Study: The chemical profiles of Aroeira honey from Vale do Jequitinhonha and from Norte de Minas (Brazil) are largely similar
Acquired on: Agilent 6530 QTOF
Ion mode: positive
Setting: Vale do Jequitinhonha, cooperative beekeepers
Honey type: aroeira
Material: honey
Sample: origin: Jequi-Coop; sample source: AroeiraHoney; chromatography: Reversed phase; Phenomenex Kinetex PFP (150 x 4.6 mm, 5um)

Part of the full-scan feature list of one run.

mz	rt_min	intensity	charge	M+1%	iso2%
387.041	2.40	1.6e3	-	-	-
399.083	2.40	1.2e3	-	-	-
113.022	2.40	1.1e3	-	-	-
291.157	2.40	1.0e3	-	-	-
172.060	2.41	4.0e3	-	-	-
541.142	2.41	3.8e3	-	-	-
268.103	2.41	3.6e3	-	-	-
289.057	2.41	2.9e3	-	-	-
264.076	2.41	2.3e3	-	-	-
305.075	2.41	2.2e3	-	-	-
567.102	2.41	2.1e3	-	-	-
118.050	2.41	2.1e3	-	-	-
361.086	2.41	2.0e3	-	-	-
112.040	2.41	1.9e3	-	-	-
214.072	2.41	1.6e3	-	-	-
449.003	2.41	1.6e3	-	-	-
106.050	2.41	1.5e3	-	-	-
122.059	2.41	1.5e3	-	-	-
349.071	2.41	1.4e3	-	-	-
643.261	2.41	1.2e3	-	-	-
218.066	2.42	3.5e3	-	-	-
261.029	2.42	3.3e3	-	-	-
412.145	2.42	3.0e3	-	-	-
312.130	2.42	2.9e3	-	-	-
729.158	2.42	2.9e3	-	-	-
532.140	2.42	2.9e3	-	-	-
231.098	2.42	2.3e3	-	-	-
525.665	2.42	2.2e3	2	65	-
516.160	2.42	1.6e3	-	-	-
197.094	2.42	1.3e3	-	-	-
148.061	2.42	1.3e3	-	-	-
134.046	2.42	1.2e3	-	-	-
215.104	2.42	1.2e3	-	-	-
202.040	2.42	9.9e2	-	-	-
381.144	2.43	3.5e3	-	-	-
270.066	2.43	3.2e3	-	-	-
430.155	2.43	3.2e3	-	-	-
242.070	2.43	3.0e3	-	-	-
857.258	2.43	2.8e3	2	72	-
606.188	2.43	2.1e3	-	-	-
451.612	2.43	1.5e3	-	-	-
170.082	2.44	3.2e3	-	-	-
132.065	2.44	2.8e3	-	-	-
194.046	2.44	2.6e3	-	-	-
152.026	2.44	2.2e3	-	-	-
605.679	2.44	1.9e3	-	-	-
173.030	2.44	1.8e3	-	-	-
140.987	2.44	1.7e3	-	-	-
131.018	2.44	1.5e3	-	-	-
143.057	2.44	1.3e3	-	-	-
865.243	2.44	1.2e3	-	-	-
192.045	2.45	2.8e3	-	-	-
487.178	2.45	2.8e3	-	-	-
221.034	2.45	2.1e3	-	-	-
545.139	2.45	2.0e3	-	-	-
648.233	2.45	1.9e3	-	-	-
938.285	2.45	1.9e3	2	76	-
168.066	2.45	1.5e3	-	-	-
158.083	2.45	1.0e3	-	-	-
102.092	2.45	1.9e3	-	-	-
767.229	2.45	1.6e3	-	-	-
849.250	2.45	1.2e3	-	-	-
686.708	2.45	1.2e3	-	-	-
263.060	2.46	3.6e3	-	-	-
146.023	2.46	3.5e3	-	-	-
182.997	2.46	3.2e3	-	-	-
363.604	2.46	2.8e3	-	-	-
201.052	2.46	2.6e3	-	-	-
130.086	2.46	2.4e3	-	-	-
439.157	2.46	2.3e3	-	-	-
167.029	2.46	1.7e3	-	-	-
421.141	2.46	1.4e3	-	-	-
434.621	2.46	1.2e3	-	-	-
535.154	2.46	1.1e3	-	-	-
198.091	2.46	1.1e3	-	-	-
238.072	2.47	3.3e3	-	-	-
101.024	2.47	3.2e3	-	-	-
208.063	2.47	3.1e3	-	-	-
489.100	2.47	2.6e3	-	-	-
307.012	2.47	2.6e3	-	-	-
137.022	2.47	2.4e3	-	-	-
345.103	2.47	2.3e3	-	-	-
213.085	2.47	2.1e3	-	-	-
159.076	2.47	2.0e3	-	-	-
114.056	2.47	2.0e3	-	-	-
515.145	2.47	1.9e3	2	54	-
382.135	2.47	1.6e3	-	-	-
143.034	2.47	1.6e3	-	-	-
112.076	2.47	1.5e3	-	-	-
167.071	2.47	1.4e3	-	-	-
322.112	2.47	1.3e3	-	-	-
379.032	2.47	1.3e3	-	-	-
283.067	2.47	1.3e3	-	-	-
192.066	2.47	1.2e3	-	-	-
450.159	2.47	1.2e3	-	-	-
596.672	2.47	1.2e3	-	-	-
264.577	2.47	1.2e3	-	-	-
677.193	2.47	1.1e3	-	-	-
174.075	2.47	1.1e3	-	-	-
361.154	2.48	3.9e3	-	-	-
195.066	2.48	3.5e3	-	-	-
311.074	2.48	3.4e3	-	-	-
119.050	2.48	3.2e3	-	-	-
113.071	2.48	3.0e3	-	-	-
245.115	2.48	3.0e3	-	-	-
196.062	2.48	2.0e3	-	-	-
126.056	2.48	2.0e3	-	-	-
117.055	2.48	1.9e3	-	-	-
217.049	2.48	1.7e3	-	-	-
237.085	2.48	1.6e3	-	-	-
200.092	2.48	1.4e3	-	-	-
152.986	2.48	1.3e3	-	-	-
243.016	2.48	1.3e3	-	-	-
344.089	2.48	1.2e3	-	-	-
384.082	2.48	1.2e3	-	-	-
577.111	2.48	1.1e3	-	-	-
159.044	2.48	1.1e3	-	-	-
105.071	2.48	1.1e3	-	-	-
263.124	2.48	9.7e2	-	-	-
920.286	2.48	9.7e2	-	-	-
179.033	2.48	9.4e2	-	-	-
479.047	2.48	9.2e2	-	-	-
364.085	2.49	3.8e3	-	-	-
189.055	2.49	3.7e3	-	-	-
186.076	2.49	3.7e3	-	-	-
243.087	2.49	2.6e3	-	-	-
226.078	2.49	2.3e3	-	-	-
121.065	2.49	2.0e3	-	-	-
351.108	2.49	1.7e3	-	-	-
103.040	2.49	1.6e3	-	-	-
213.080	2.49	1.6e3	-	-	-
173.045	2.49	1.6e3	-	-	-
811.271	2.49	1.6e3	-	-	-
110.012	2.49	1.5e3	-	-	-
166.056	2.49	1.5e3	-	-	-
157.051	2.49	1.4e3	-	-	-
455.118	2.49	1.4e3	-	-	-
370.582	2.49	1.3e3	-	-	-
111.008	2.49	1.2e3	-	-	-
442.103	2.49	1.1e3	-	-	-
650.232	2.49	1.0e3	-	-	-
362.662	2.49	1.0e3	-	-	-
463.070	2.49	9.4e2	-	-	-
227.103	2.49	9.4e2	-	-	-
362.152	2.50	3.9e3	-	-	-
107.050	2.50	3.6e3	-	-	-
757.240	2.50	3.5e3	1	45	27
666.245	2.50	3.5e3	-	-	-
379.105	2.50	3.5e3	-	-	-
121.029	2.50	3.1e3	-	-	-
113.024	2.50	2.9e3	-	-	-
559.166	2.50	2.8e3	-	-	-
179.072	2.50	2.3e3	-	-	-
175.039	2.50	2.3e3	-	-	-
565.176	2.50	1.8e3	-	-	-
124.046	2.50	1.6e3	-	-	-
365.059	2.50	1.6e3	-	-	-
125.061	2.50	1.5e3	-	-	-
405.140	2.50	1.4e3	-	-	-
1063.333	2.50	1.3e3	-	-	-
821.160	2.50	1.3e3	-	-	-
630.224	2.50	1.3e3	-	-	-
919.296	2.50	1.3e3	-	-	-
891.296	2.50	1.0e3	-	-	-
973.323	2.50	9.4e2	-	-	-
901.282	2.50	3.0e3	1	51	-
369.115	2.50	2.8e3	-	-	-
729.245	2.50	2.6e3	1	51	-
613.195	2.50	2.4e3	-	-	-
421.135	2.50	2.1e3	-	-	-
218.103	2.50	1.8e3	-	-	-
120.065	2.50	1.7e3	-	-	-
337.106	2.50	1.3e3	-	-	-
649.221	2.51	2.3e3	-	-	-
131.049	2.51	1.6e3	-	-	-
617.170	2.51	1.1e3	-	-	-
828.300	2.51	1.1e3	-	-	-
296.135	2.52	3.4e3	-	-	-
797.232	2.52	1.9e3	-	-	-
275.116	2.52	1.0e3	-	-	-
1157.359	2.53	3.2e3	1	53	39
426.161	2.53	2.5e3	-	-	-
453.170	2.53	2.4e3	-	-	-
1319.410	2.53	2.3e3	1	61	-
653.189	2.53	1.9e3	-	-	-
1481.466	2.53	1.4e3	1	64	-
138.055	2.53	9.9e2	-	-	-
320.144	2.54	2.0e3	-	-	-
100.075	2.54	1.7e3	-	-	-
1334.407	2.54	1.3e3	-	-	-
361.082	2.55	1.7e3	-	-	-
279.125	2.55	1.6e3	-	-	-
158.118	2.55	1.6e3	-	-	-
1334.907	2.55	9.4e2	-	-	-
371.085	2.56	1.4e3	-	-	-
1033.300	2.56	1.3e3	-	-	-
1253.385	2.56	9.8e2	2	147	-
853.254	2.56	2.7e3	-	-	-
622.169	2.56	2.1e3	-	-	-
349.129	2.56	2.0e3	-	-	-
